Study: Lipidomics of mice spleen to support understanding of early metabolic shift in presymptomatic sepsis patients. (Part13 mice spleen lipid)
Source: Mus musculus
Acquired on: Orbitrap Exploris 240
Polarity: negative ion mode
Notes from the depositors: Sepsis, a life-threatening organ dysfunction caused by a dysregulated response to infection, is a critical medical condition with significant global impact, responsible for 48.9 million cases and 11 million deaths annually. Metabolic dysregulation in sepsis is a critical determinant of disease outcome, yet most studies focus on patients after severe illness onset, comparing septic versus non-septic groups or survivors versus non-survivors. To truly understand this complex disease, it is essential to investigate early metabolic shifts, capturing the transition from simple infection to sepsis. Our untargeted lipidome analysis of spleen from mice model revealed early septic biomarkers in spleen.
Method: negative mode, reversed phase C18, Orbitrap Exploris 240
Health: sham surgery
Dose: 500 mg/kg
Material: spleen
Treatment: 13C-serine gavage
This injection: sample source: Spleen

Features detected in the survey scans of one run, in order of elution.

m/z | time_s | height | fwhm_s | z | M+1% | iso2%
811.126 | 490 | 4.1e5 | 7 | - | - | -
927.562 | 490 | 3.0e5 | 9 | 2 | 152 | -
813.126 | 490 | 2.2e5 | 6 | - | - | -
995.546 | 490 | 2.1e5 | 6 | - | - | -
976.131 | 490 | 2.1e5 | 7 | - | - | -
918.205 | 490 | 2.0e5 | 9 | - | - | -
671.099 | 491 | 5.0e5 | 6 | 1 | 66 | 49
744.051 | 491 | 4.9e5 | 7 | 1 | 77 | -
930.112 | 491 | 3.4e5 | 6 | - | - | -
970.082 | 491 | 2.4e5 | 9 | - | - | -
794.141 | 491 | 4.1e5 | 8 | 1 | 36 | -
962.051 | 491 | 3.0e5 | 7 | - | - | -
982.089 | 491 | 3.0e5 | 7 | 1 | 88 | 85
928.564 | 491 | 2.1e5 | 8 | 2 | 67 | -
736.548 | 491 | 1.9e5 | 7 | - | - | -
787.576 | 491 | 1.9e5 | 8 | - | - | -
946.153 | 491 | 1.9e5 | 7 | - | - | -
862.597 | 492 | 8.5e5 | 9 | 1 | 50 | -
958.053 | 492 | 4.8e5 | 7 | 1 | 68 | 104
796.598 | 492 | 4.4e5 | 8 | - | - | -
921.083 | 492 | 3.2e5 | 6 | - | - | -
896.562 | 492 | 2.6e5 | 16 | - | - | -
859.185 | 493 | 6.3e5 | 10 | 1 | 75 | -
892.172 | 493 | 6.0e5 | 10 | - | - | -
968.087 | 493 | 3.2e5 | 7 | 1 | 73 | -
931.110 | 493 | 3.2e5 | 6 | - | - | -
812.127 | 493 | 2.6e5 | 7 | - | - | -
919.207 | 493 | 1.8e5 | 6 | 1 | 86 | -
1145.093 | 493 | 1.7e5 | 8 | - | - | -
920.082 | 493 | 3.0e5 | 7 | - | - | -
782.495 | 493 | 2.7e5 | 7 | - | - | -
854.591 | 494 | 7.3e5 | 11 | 1 | 60 | -
875.158 | 495 | 1.0e6 | 12 | 1 | 38 | 16
524.081 | 495 | 2.3e5 | 9 | - | - | -
1066.068 | 495 | 1.7e5 | 4 | - | - | -
715.511 | 495 | 1.4e6 | 9 | 1 | 29 | -
810.566 | 495 | 1.2e6 | 9 | 1 | 54 | 19
879.194 | 495 | 9.6e5 | 7 | 1 | 70 | 75
1101.051 | 495 | 1.7e5 | 5 | 1 | 74 | -
1146.096 | 496 | 2.7e5 | 5 | 1 | 85 | 57
844.472 | 496 | 1.9e5 | 13 | - | - | -
1057.042 | 497 | 1.7e5 | 7 | - | - | -
1132.136 | 497 | 2.1e5 | 7 | 1 | 103 | 75
820.188 | 498 | 4.6e5 | 8 | 1 | 80 | 64
904.107 | 498 | 4.1e5 | 8 | 1 | 38 | 29
757.191 | 498 | 3.7e5 | 7 | 1 | 71 | 70
445.084 | 498 | 3.3e5 | 8 | 1 | 37 | 23
884.053 | 498 | 2.8e5 | 10 | 1 | 65 | 58
829.193 | 498 | 2.0e5 | 7 | 1 | 82 | 65
1131.133 | 498 | 1.6e5 | 7 | - | - | -
830.474 | 498 | 1.5e5 | 8 | - | - | -
814.500 | 499 | 1.1e6 | 9 | 1 | 49 | 15
892.085 | 499 | 8.9e5 | 9 | 1 | 73 | 91
902.113 | 499 | 8.5e5 | 8 | - | - | -
793.169 | 499 | 6.9e5 | 7 | 1 | 72 | 91
595.099 | 499 | 4.8e5 | 7 | 1 | 56 | 45
1085.128 | 499 | 4.0e5 | 9 | 1 | 101 | 98
882.487 | 499 | 3.5e5 | 7 | 1 | 53 | -
636.278 | 499 | 2.3e5 | 7 | 1 | 46 | -
882.056 | 499 | 2.2e5 | 9 | 1 | 79 | -
878.121 | 499 | 2.1e5 | 7 | 1 | 81 | 48
967.173 | 499 | 2.0e5 | 10 | 1 | 84 | 65
1012.444 | 499 | 1.9e5 | 9 | 1 | 41 | -
1006.427 | 499 | 1.8e5 | 9 | 1 | 47 | -
713.145 | 499 | 1.6e5 | 12 | 1 | 63 | -
876.469 | 499 | 6.4e5 | 10 | 1 | 57 | 17
944.457 | 499 | 4.2e5 | 9 | 1 | 51 | 21
804.471 | 499 | 2.0e5 | 9 | 1 | 52 | 41
937.181 | 500 | 6.4e5 | 6 | 1 | 79 | 73
877.118 | 500 | 2.2e5 | 9 | - | - | -
1005.165 | 500 | 1.9e5 | 7 | 1 | 75 | -
903.108 | 501 | 4.8e5 | 7 | - | - | -
803.104 | 501 | 1.8e5 | 13 | - | - | -
804.105 | 501 | 1.5e5 | 11 | 1 | 79 | -
899.565 | 501 | 1.8e5 | 8 | 1 | 53 | -
896.152 | 503 | 5.3e5 | 9 | 1 | 47 | -
1007.149 | 503 | 3.8e5 | 11 | - | - | -
929.132 | 505 | 3.7e5 | 9 | 1 | 83 | 106
1008.149 | 505 | 3.2e5 | 11 | 1 | 88 | -
982.043 | 505 | 2.4e5 | 7 | 1 | 92 | 94
964.123 | 505 | 1.8e5 | 7 | 1 | 89 | -
963.123 | 505 | 1.7e5 | 7 | - | - | -
818.158 | 505 | 3.6e5 | 12 | - | - | -
992.072 | 505 | 3.2e5 | 9 | 1 | 92 | 86
727.107 | 505 | 2.5e5 | 11 | 1 | 69 | 49
933.127 | 505 | 2.5e5 | 8 | 1 | 66 | -
819.156 | 506 | 3.3e5 | 10 | 1 | 46 | 25
817.157 | 507 | 5.1e5 | 11 | - | - | -
952.051 | 507 | 1.6e5 | 13 | 1 | 83 | 102
776.522 | 508 | 2.3e5 | 9 | 1 | 55 | 21
803.196 | 508 | 1.8e5 | 28 | 1 | 79 | 51
790.537 | 508 | 4.4e5 | 9 | - | - | -
812.543 | 509 | 8.7e5 | 9 | 1 | 51 | 17
836.542 | 510 | 6.3e5 | 10 | 1 | 58 | 19
762.565 | 510 | 2.4e5 | 21 | 1 | 43 | -
808.511 | 510 | 1.6e5 | 11 | - | - | -
840.574 | 510 | 4.7e5 | 10 | 1 | 53 | -
1118.009 | 511 | 3.3e5 | 8 | 1 | 73 | 54
953.122 | 512 | 5.6e5 | 9 | 1 | 87 | 85
1107.980 | 512 | 5.1e5 | 17 | 1 | 68 | 57
1116.011 | 512 | 2.9e5 | 8 | 1 | 97 | -
255.822 | 512 | 1.9e5 | 48 | - | - | -
935.115 | 512 | 1.5e5 | 13 | 1 | 90 | 74
1097.086 | 512 | 4.1e5 | 9 | 1 | 99 | 91
863.162 | 512 | 2.1e5 | 9 | - | - | -
864.163 | 512 | 1.9e5 | 7 | 1 | 76 | 38
207.837 | 513 | 4.8e5 | 48 | - | - | -
1105.982 | 513 | 3.4e5 | 17 | 1 | 92 | -
840.515 | 514 | 2.2e5 | 11 | - | - | -
722.513 | 519 | 2.5e5 | 9 | 1 | 53 | 13
1023.090 | 520 | 1.6e5 | 17 | 1 | 95 | 91
242.943 | 521 | 3.6e5 | 81 | - | - | -
880.567 | 521 | 2.4e5 | 10 | 1 | 58 | 19
567.088 | 522 | 2.1e5 | 10 | - | - | -
942.539 | 522 | 1.5e5 | 10 | 1 | 48 | -
1026.071 | 523 | 4.0e5 | 9 | 1 | 82 | 92
968.083 | 523 | 2.2e5 | 9 | 1 | 83 | 88
1018.037 | 523 | 1.8e5 | 8 | 1 | 84 | 61
743.139 | 524 | 9.2e5 | 12 | 1 | 65 | 49
748.528 | 524 | 6.1e5 | 10 | 1 | 50 | 15
947.181 | 524 | 6.0e5 | 11 | 1 | 81 | 76
1007.145 | 524 | 2.9e5 | 10 | 1 | 94 | 77
834.189 | 524 | 2.4e5 | 12 | 1 | 79 | 38
833.189 | 524 | 2.7e5 | 12 | - | - | -
896.187 | 524 | 1.7e5 | 12 | 1 | 86 | 73
801.126 | 524 | 1.5e5 | 13 | - | - | -
869.165 | 526 | 3.0e5 | 11 | 1 | 75 | 89
872.163 | 528 | 1.5e5 | 11 | - | - | -
221.842 | 528 | 5.4e5 | 50 | - | - | -
709.551 | 528 | 2.5e5 | 10 | 1 | 37 | -
257.819 | 528 | 2.0e5 | 48 | - | - | -
879.194 | 528 | 1.5e5 | 12 | 1 | 81 | 68
778.560 | 529 | 4.6e5 | 9 | 1 | 39 | 14
816.576 | 530 | 2.3e5 | 11 | 1 | 49 | -
764.523 | 532 | 8.8e5 | 10 | 1 | 48 | 29
913.580 | 532 | 4.7e5 | 9 | 1 | 54 | 18
906.584 | 532 | 3.4e5 | 10 | 1 | 51 | 18
968.553 | 532 | 2.1e5 | 10 | 1 | 57 | 20
740.523 | 532 | 3.2e5 | 11 | - | - | -
261.892 | 532 | 2.5e5 | 48 | - | - | -
219.845 | 533 | 8.2e5 | 50 | - | - | -
263.889 | 533 | 1.7e5 | 49 | - | - | -
205.840 | 534 | 4.7e5 | 48 | - | - | -
209.834 | 534 | 1.6e5 | 46 | - | - | -
249.978 | 534 | 1.0e6 | 3 | - | - | -
235.926 | 534 | 9.3e5 | 3 | - | - | -
215.868 | 534 | 6.8e5 | 42 | - | - | -
225.897 | 534 | 6.4e5 | 3 | - | - | -
239.949 | 534 | 6.3e5 | 3 | - | - | -
217.866 | 534 | 4.8e5 | 21 | - | - | -
229.920 | 534 | 3.7e5 | 43 | - | - | -
352.853 | 534 | 3.1e5 | 3 | - | - | -
231.917 | 534 | 2.6e5 | 23 | - | - | -
241.946 | 534 | 2.2e5 | 3 | - | - | -
227.894 | 534 | 2.2e5 | 3 | - | - | -
205.988 | 534 | 1.9e5 | 3 | - | - | -
1268.025 | 535 | 3.1e5 | 9 | 1 | 68 | 63
1266.027 | 535 | 2.1e5 | 9 | 1 | 107 | -
1257.996 | 535 | 2.0e5 | 10 | 1 | 79 | 69
313.968 | 535 | 1.7e5 | 15 | - | - | -
1201.118 | 536 | 1.9e5 | 11 | - | - | -
893.154 | 536 | 6.9e5 | 8 | - | - | -
929.131 | 536 | 2.1e5 | 10 | 1 | 90 | -
798.544 | 536 | 2.1e5 | 10 | 1 | 53 | -
1247.103 | 536 | 1.6e5 | 12 | 1 | 105 | 101
894.155 | 537 | 6.3e5 | 8 | 1 | 79 | 46
995.076 | 537 | 4.0e5 | 10 | - | - | -
803.104 | 537 | 3.5e5 | 7 | - | - | -
804.105 | 537 | 2.9e5 | 6 | - | - | -
1013.088 | 538 | 4.8e5 | 9 | 1 | 96 | 96
492.109 | 538 | 2.6e5 | 15 | 1 | 32 | -
805.104 | 538 | 2.4e5 | 8 | 1 | 55 | 27
988.443 | 538 | 2.1e5 | 10 | - | - | -
1199.119 | 538 | 1.9e5 | 11 | 1 | 89 | -
930.622 | 538 | 1.8e5 | 9 | 2 | 133 | -
491.359 | 538 | 1.6e5 | 25 | - | - | -
953.230 | 538 | 4.0e5 | 24 | - | - | -
502.137 | 538 | 3.6e5 | 20 | - | - | -
1131.133 | 538 | 3.3e5 | 8 | 1 | 100 | 106
1150.123 | 538 | 2.1e5 | 9 | 1 | 51 | -
884.490 | 538 | 1.8e5 | 12 | 1 | 48 | -
1148.124 | 538 | 1.8e5 | 10 | 1 | 100 | -
1050.416 | 538 | 1.6e5 | 11 | - | - | -
1446.033 | 539 | 2.4e5 | 8 | 1 | 104 | 51
868.442 | 539 | 1.9e5 | 10 | 1 | 45 | 44
842.455 | 539 | 1.6e5 | 9 | - | - | -
852.470 | 540 | 1.0e6 | 9 | 1 | 51 | 18
920.457 | 540 | 5.2e5 | 9 | 1 | 52 | 20
858.486 | 540 | 4.9e5 | 9 | 1 | 44 | 18
780.471 | 540 | 2.8e5 | 10 | 1 | 50 | 45
982.428 | 540 | 2.5e5 | 9 | 1 | 55 | -
806.474 | 540 | 2.4e5 | 8 | 1 | 74 | -
421.226 | 540 | 2.1e5 | 9 | - | - | -
981.427 | 540 | 1.8e5 | 9 | - | - | -
867.435 | 540 | 1.6e5 | 10 | - | - | -
836.493 | 540 | 1.6e5 | 9 | 1 | 61 | -
512.166 | 540 | 2.5e5 | 36 | - | - | -
504.135 | 540 | 2.5e5 | 18 | - | - | -
820.478 | 540 | 2.3e5 | 10 | 1 | 48 | 22
922.578 | 540 | 1.7e5 | 10 | 1 | 60 | -
